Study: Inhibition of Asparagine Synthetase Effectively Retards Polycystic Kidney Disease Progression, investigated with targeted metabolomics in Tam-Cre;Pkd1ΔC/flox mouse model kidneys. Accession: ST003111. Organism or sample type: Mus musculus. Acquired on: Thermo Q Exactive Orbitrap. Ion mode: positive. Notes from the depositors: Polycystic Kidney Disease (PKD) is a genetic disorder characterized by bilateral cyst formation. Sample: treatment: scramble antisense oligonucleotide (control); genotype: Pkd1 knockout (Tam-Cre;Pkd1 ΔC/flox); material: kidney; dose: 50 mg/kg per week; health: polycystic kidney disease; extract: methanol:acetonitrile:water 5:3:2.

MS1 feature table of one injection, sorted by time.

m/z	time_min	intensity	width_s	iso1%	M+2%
389.132	0.64	8.8e5	1	-	-
179.982	0.64	8.3e5	1	-	-
273.119	0.64	7.1e5	1	-	-
137.071	0.64	6.7e5	1	-	-
210.134	0.64	4.5e5	1	-	-
205.119	0.64	4.2e5	4	-	-
259.140	0.64	4.0e5	1	-	-
185.128	0.64	2.3e5	2	-	-
399.144	0.64	1.9e5	4	-	-
106.050	0.65	1.6e6	1	-	-
262.140	0.65	1.6e6	1	-	-
203.053	0.65	1.3e6	2	-	-
427.088	0.65	1.2e6	1	-	-
331.070	0.65	8.9e5	1	-	-
203.150	0.65	8.8e5	1	-	-
221.019	0.65	8.5e5	1	-	-
310.057	0.65	7.4e5	2	-	-
489.115	0.65	7.1e5	2	-	-
326.031	0.65	6.4e5	1	-	-
133.061	0.65	6.1e5	2	-	-
108.571	0.65	4.9e5	1	-	-
435.989	0.65	3.1e5	2	-	-
131.574	0.65	3.1e5	2	-	-
414.038	0.65	3.0e5	1	-	-
165.974	0.65	2.7e5	2	-	-
195.003	0.65	2.1e5	2	-	-
378.116	0.65	2.0e5	1	-	-
213.026	0.65	2.0e5	2	-	-
76.076	0.65	1.3e6	1	-	-
523.048	0.65	1.2e6	1	-	-
662.210	0.65	1.1e6	1	-	-
247.140	0.65	1.0e6	1	-	-
201.054	0.65	9.6e5	1	-	-
414.007	0.65	9.1e5	1	-	-
215.070	0.65	8.8e5	1	-	-
198.053	0.65	8.8e5	2	-	-
399.129	0.65	8.4e5	1	-	-
655.137	0.65	8.3e5	1	-	-
473.166	0.65	7.9e5	1	-	-
546.096	0.65	7.3e5	1	-	-
421.081	0.65	6.6e5	1	-	-
176.103	0.65	6.6e5	1	-	-
309.130	0.65	5.5e5	1	-	-
466.093	0.65	5.4e5	1	-	-
267.041	0.65	5.2e5	2	-	-
177.032	0.65	4.8e5	1	-	-
88.039	0.65	4.8e5	1	-	-
163.110	0.65	4.7e5	1	-	-
273.018	0.65	4.5e5	1	-	-
311.102	0.65	4.0e5	1	-	-
103.039	0.65	3.8e5	2	-	-
165.976	0.65	3.6e5	2	-	-
456.085	0.65	3.4e5	1	-	-
220.968	0.65	3.2e5	2	-	-
87.081	0.65	3.1e5	2	-	-
425.044	0.65	2.8e5	1	-	-
160.097	0.65	2.6e5	1	-	-
435.072	0.65	2.0e5	1	-	-
108.012	0.65	1.5e5	2	-	-
508.140	0.66	1.6e6	1	-	-
259.107	0.66	1.5e6	2	-	-
214.051	0.66	1.4e6	1	-	-
273.075	0.66	1.3e6	1	-	-
132.066	0.66	1.2e6	1	-	-
259.059	0.66	9.1e5	2	-	-
242.562	0.66	7.3e5	1	-	-
427.096	0.66	7.2e5	1	-	-
539.022	0.66	6.8e5	1	-	-
383.125	0.66	5.9e5	1	-	-
517.071	0.66	5.4e5	1	-	-
244.095	0.66	5.0e5	1	-	-
773.077	0.66	4.8e5	1	-	-
591.107	0.66	4.5e5	1	-	-
758.170	0.66	4.3e5	1	-	-
765.243	0.66	4.0e5	1	-	-
170.058	0.66	3.4e5	1	-	-
545.178	0.66	3.3e5	1	-	-
413.089	0.66	3.3e5	1	-	-
323.145	0.66	3.0e5	2	-	-
392.056	0.66	2.8e5	1	-	-
325.161	0.66	2.6e5	1	-	-
159.076	0.66	2.6e5	1	-	-
640.228	0.66	2.5e5	1	-	-
233.150	0.66	2.4e5	1	-	-
297.082	0.66	2.0e5	3	-	-
205.068	0.66	1.6e6	1	-	-
284.080	0.66	1.4e6	1	-	-
501.066	0.66	1.0e6	1	-	-
376.051	0.66	8.7e5	1	-	-
133.074	0.66	8.4e5	1	-	-
129.066	0.66	7.1e5	1	-	-
191.103	0.66	6.0e5	1	-	-
435.128	0.66	5.8e5	1	-	-
178.071	0.66	5.1e5	1	-	-
205.082	0.66	4.9e5	2	-	-
270.064	0.66	3.1e5	1	-	-
400.029	0.66	2.4e5	1	-	-
223.064	0.66	1.6e5	2	-	-
221.186	0.66	1.4e6	1	-	-
183.086	0.66	1.2e6	2	-	-
173.021	0.66	6.3e5	1	-	-
324.059	0.66	5.6e5	1	-	-
121.065	0.66	4.2e5	3	-	-
276.119	0.66	3.5e5	2	-	-
115.039	0.66	3.1e5	1	-	-
165.076	0.66	2.6e5	1	-	-
127.021	0.66	2.5e5	1	-	-
237.181	0.66	2.4e5	1	-	-
542.068	0.67	1.4e6	1	-	-
789.131	0.67	1.1e6	1	-	-
138.055	0.67	9.9e5	1	-	-
80.050	0.67	4.7e5	1	-	-
524.058	0.67	4.6e5	2	-	-
159.051	0.67	1.2e6	1	-	-
370.052	0.67	9.1e5	1	-	-
605.173	0.67	9.1e5	1	-	-
73.791	0.67	7.6e5	1	-	-
310.113	0.67	2.1e5	2	-	-
349.067	0.68	1.1e6	1	-	-
175.108	0.68	1.0e6	1	-	-
292.114	0.68	8.3e5	1	-	-
229.118	0.68	5.7e5	1	-	-
263.124	0.68	5.3e5	1	-	-
301.150	0.68	4.3e5	2	-	-
141.066	0.68	3.0e5	2	-	-
87.018	0.68	2.4e5	1	-	-
136.060	0.68	2.2e5	2	-	-
361.171	0.68	1.8e5	1	-	-
263.016	0.68	1.8e5	2	-	-
309.089	0.68	1.6e6	1	-	-
233.113	0.68	1.6e6	1	-	-
179.048	0.68	1.6e6	1	-	-
297.144	0.68	1.5e6	1	-	-
158.118	0.68	1.4e6	1	-	-
146.092	0.68	1.3e6	1	-	-
290.160	0.68	1.3e6	1	-	-
241.155	0.68	1.1e6	1	-	-
130.086	0.68	1.1e6	1	-	-
330.073	0.68	1.0e6	1	-	-
186.106	0.68	1.0e6	1	-	-
139.050	0.68	9.9e5	1	-	-
245.077	0.68	9.6e5	1	-	-
133.061	0.68	9.6e5	1	-	-
251.070	0.68	9.5e5	1	-	-
170.065	0.68	9.3e5	1	-	-
113.035	0.68	9.2e5	1	-	-
144.102	0.68	9.2e5	1	-	-
275.160	0.68	8.6e5	1	-	-
189.123	0.68	8.4e5	1	-	-
303.119	0.68	8.3e5	1	-	-
136.062	0.68	8.3e5	1	-	-
349.117	0.68	8.2e5	1	-	-
346.047	0.68	7.9e5	1	-	-
278.572	0.68	7.8e5	1	-	-
277.103	0.68	7.7e5	1	-	-
145.050	0.68	7.7e5	2	-	-
169.036	0.68	7.4e5	1	-	-
433.106	0.68	7.2e5	1	-	-
178.134	0.68	7.1e5	1	-	-
393.169	0.68	7.0e5	1	-	-
423.197	0.68	7.0e5	1	-	-
290.135	0.68	7.0e5	2	-	-
738.174	0.68	7.0e5	1	-	-
271.140	0.68	6.9e5	1	-	-
189.087	0.68	6.7e5	1	-	-
304.139	0.68	6.4e5	1	-	-
138.049	0.68	6.1e5	1	-	-
112.112	0.68	6.0e5	1	-	-
259.129	0.68	5.9e5	1	-	-
185.590	0.68	5.9e5	1	-	-
318.166	0.68	5.9e5	1	-	-
152.057	0.68	5.7e5	1	-	-
470.144	0.68	5.5e5	1	-	-
325.043	0.68	5.5e5	1	-	-
243.183	0.68	5.2e5	1	-	-
267.134	0.68	5.1e5	1	-	-
343.161	0.68	5.1e5	1	-	-
115.050	0.68	4.9e5	1	-	-
276.180	0.68	4.8e5	1	-	-
146.027	0.68	4.8e5	1	-	-
394.164	0.68	4.8e5	1	-	-
68.129	0.68	4.7e5	1	-	-
219.134	0.68	4.7e5	1	-	-
233.150	0.68	4.6e5	1	-	-
338.101	0.68	4.6e5	1	-	-
389.239	0.68	4.5e5	1	-	-
273.144	0.68	4.4e5	1	-	-
321.129	0.68	4.3e5	1	-	-
565.194	0.68	4.3e5	1	-	-
153.066	0.68	4.2e5	1	-	-
255.134	0.68	4.2e5	1	-	-
286.140	0.68	4.1e5	1	-	-
219.097	0.68	4.0e5	2	-	-
174.149	0.68	4.0e5	1	-	-
180.102	0.68	4.0e5	1	-	-
88.022	0.68	3.9e5	1	-	-
369.591	0.68	3.8e5	1	-	-
144.066	0.68	3.8e5	3	-	-
119.016	0.68	3.7e5	1	-	-
247.042	0.68	3.7e5	2	-	-
